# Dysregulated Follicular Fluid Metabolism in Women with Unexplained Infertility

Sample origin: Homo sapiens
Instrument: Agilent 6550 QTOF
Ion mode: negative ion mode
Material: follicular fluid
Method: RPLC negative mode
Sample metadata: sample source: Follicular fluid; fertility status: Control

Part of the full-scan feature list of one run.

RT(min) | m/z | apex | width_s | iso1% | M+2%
12.83 | 781.0135 | 3.1e3 | 297 | - | -
12.83 | 799.0174 | 3.0e3 | 296 | - | -
12.83 | 819.0169 | 2.9e3 | 293 | - | -
12.86 | 266.9878 | 8.4e3 | 80 | - | -
12.86 | 336.9939 | 5.8e3 | 284 | - | -
12.86 | 360.9944 | 5.5e3 | 298 | - | -
12.86 | 382.9984 | 5.2e3 | 288 | - | -
12.86 | 433.0000 | 4.9e3 | 276 | - | -
12.86 | 178.9921 | 4.9e3 | 272 | - | -
12.86 | 533.0041 | 4.5e3 | 135 | - | -
12.86 | 424.9975 | 4.5e3 | 291 | - | -
12.86 | 310.9938 | 4.4e3 | 288 | - | -
12.86 | 587.0057 | 4.4e3 | 295 | - | -
12.86 | 643.0084 | 3.8e3 | 291 | - | -
12.86 | 705.0111 | 3.7e3 | 295 | - | -
12.86 | 673.0097 | 3.5e3 | 296 | - | -
12.86 | 785.0169 | 2.9e3 | 296 | - | -
12.90 | 116.9943 | 9.2e3 | 274 | - | -
12.90 | 436.9995 | 5.5e3 | 291 | - | -
12.90 | 278.9889 | 5.0e3 | 110 | - | -
12.90 | 244.9833 | 4.8e3 | 121 | - | -
12.90 | 448.9976 | 4.7e3 | 293 | - | -
12.90 | 569.0059 | 4.5e3 | 291 | - | -
12.90 | 567.0036 | 4.3e3 | 291 | - | -
12.90 | 563.0043 | 4.1e3 | 296 | - | -
12.90 | 593.0055 | 4.0e3 | 294 | - | -
12.90 | 655.0080 | 4.0e3 | 272 | - | -
12.90 | 601.0077 | 3.9e3 | 291 | - | -
12.90 | 541.0020 | 3.9e3 | 296 | - | -
12.90 | 657.0082 | 3.7e3 | 302 | - | -
12.90 | 288.9969 | 3.4e3 | 231 | - | -
12.90 | 727.0137 | 3.3e3 | 299 | - | -
12.90 | 805.0154 | 3.0e3 | 294 | - | -
12.90 | 771.0149 | 3.0e3 | 298 | - | -
12.94 | 392.9942 | 5.3e3 | 288 | - | -
12.94 | 377.0819 | 5.3e3 | 260 | - | -
12.94 | 513.0024 | 5.0e3 | 296 | - | -
12.94 | 523.0006 | 4.6e3 | 291 | - | -
12.94 | 537.0039 | 4.4e3 | 296 | - | -
12.94 | 605.0051 | 4.2e3 | 293 | - | -
